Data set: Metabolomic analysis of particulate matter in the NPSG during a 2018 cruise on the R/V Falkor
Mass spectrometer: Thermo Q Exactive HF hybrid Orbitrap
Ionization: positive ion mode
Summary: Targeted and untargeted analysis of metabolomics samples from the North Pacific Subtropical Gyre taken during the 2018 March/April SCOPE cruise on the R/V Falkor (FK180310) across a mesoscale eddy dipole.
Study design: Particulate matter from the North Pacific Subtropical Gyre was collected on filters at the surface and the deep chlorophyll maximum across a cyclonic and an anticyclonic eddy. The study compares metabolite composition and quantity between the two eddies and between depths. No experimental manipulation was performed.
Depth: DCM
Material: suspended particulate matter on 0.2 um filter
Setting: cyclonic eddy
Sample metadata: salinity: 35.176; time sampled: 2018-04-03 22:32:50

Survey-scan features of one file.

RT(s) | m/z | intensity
25 | 319.195 | 6.6e4
25 | 359.168 | 5.7e4
26 | 103.087 | 6.0e4
26 | 256.155 | 5.3e4
26 | 264.181 | 4.8e4
27 | 289.165 | 6.5e4
29 | 161.999 | 1.2e5
30 | 234.077 | 1.4e5
30 | 398.994 | 6.3e4
30 | 147.092 | 5.3e4
31 | 383.168 | 5.1e4
31 | 243.160 | 5.0e4
31 | 111.067 | 4.9e4
35 | 355.173 | 8.6e4
35 | 94.547 | 8.2e4
35 | 366.249 | 5.2e4
35 | 116.118 | 4.9e4
35 | 84.045 | 4.6e4
37 | 292.212 | 6.7e4
37 | 285.030 | 5.4e4
37 | 259.118 | 4.9e4
38 | 289.165 | 5.8e4
38 | 443.226 | 5.4e4
38 | 96.958 | 5.3e4
39 | 315.142 | 5.0e4
39 | 216.123 | 4.4e4
40 | 113.071 | 5.6e4
42 | 275.149 | 5.4e4
42 | 149.082 | 5.3e4
42 | 200.128 | 4.7e4
43 | 124.004 | 9.5e4
43 | 288.217 | 5.5e4
43 | 186.160 | 5.2e4
43 | 264.180 | 5.1e4
43 | 105.045 | 5.1e4
43 | 142.123 | 4.7e4
45 | 243.207 | 5.7e4
45 | 96.045 | 5.4e4
46 | 183.161 | 5.6e4
46 | 164.107 | 5.5e4
47 | 367.094 | 1.9e5
47 | 118.123 | 6.7e4
47 | 427.231 | 6.0e4
47 | 128.107 | 4.9e4
48 | 358.222 | 6.3e4
48 | 278.211 | 5.4e4
48 | 281.174 | 5.2e4
50 | 237.911 | 6.8e4
51 | 216.123 | 5.4e4
53 | 331.175 | 5.4e4
53 | 385.221 | 5.4e4
53 | 200.128 | 4.5e4
54 | 137.984 | 1.3e5
54 | 374.254 | 5.2e4
54 | 381.231 | 5.1e4
54 | 448.254 | 5.9e4
54 | 142.052 | 5.2e4
54 | 256.154 | 4.9e4
54 | 259.117 | 4.6e4
55 | 85.077 | 3.0e5
55 | 75.056 | 2.5e5
55 | 117.103 | 7.2e4
55 | 106.972 | 5.9e4
55 | 113.071 | 5.7e4
56 | 105.045 | 6.5e4
56 | 339.179 | 4.8e4
57 | 82.053 | 5.4e4
59 | 96.089 | 5.0e4
60 | 149.082 | 4.9e4
61 | 186.160 | 5.1e4
61 | 129.066 | 4.3e4
62 | 143.070 | 6.2e4
62 | 363.221 | 5.8e4
62 | 278.211 | 4.4e4
63 | 297.050 | 9.6e4
63 | 289.165 | 6.3e4
63 | 243.159 | 5.6e4
63 | 200.128 | 5.5e4
63 | 194.085 | 5.4e4
63 | 96.958 | 5.1e4
63 | 278.196 | 4.9e4
63 | 425.215 | 4.7e4
63 | 169.050 | 4.5e4
63 | 143.107 | 4.5e4
64 | 169.069 | 4.7e4
64 | 121.973 | 4.7e4
66 | 137.060 | 5.6e4
67 | 96.045 | 5.4e4
67 | 71.050 | 5.1e4
67 | 203.184 | 4.8e4
68 | 376.197 | 6.0e4
68 | 143.082 | 5.9e4
68 | 293.136 | 5.4e4
68 | 216.123 | 5.3e4
68 | 221.154 | 5.2e4
68 | 127.112 | 4.5e4
68 | 147.092 | 6.5e4
68 | 119.069 | 6.3e4
68 | 160.097 | 5.1e4
68 | 374.254 | 4.9e4
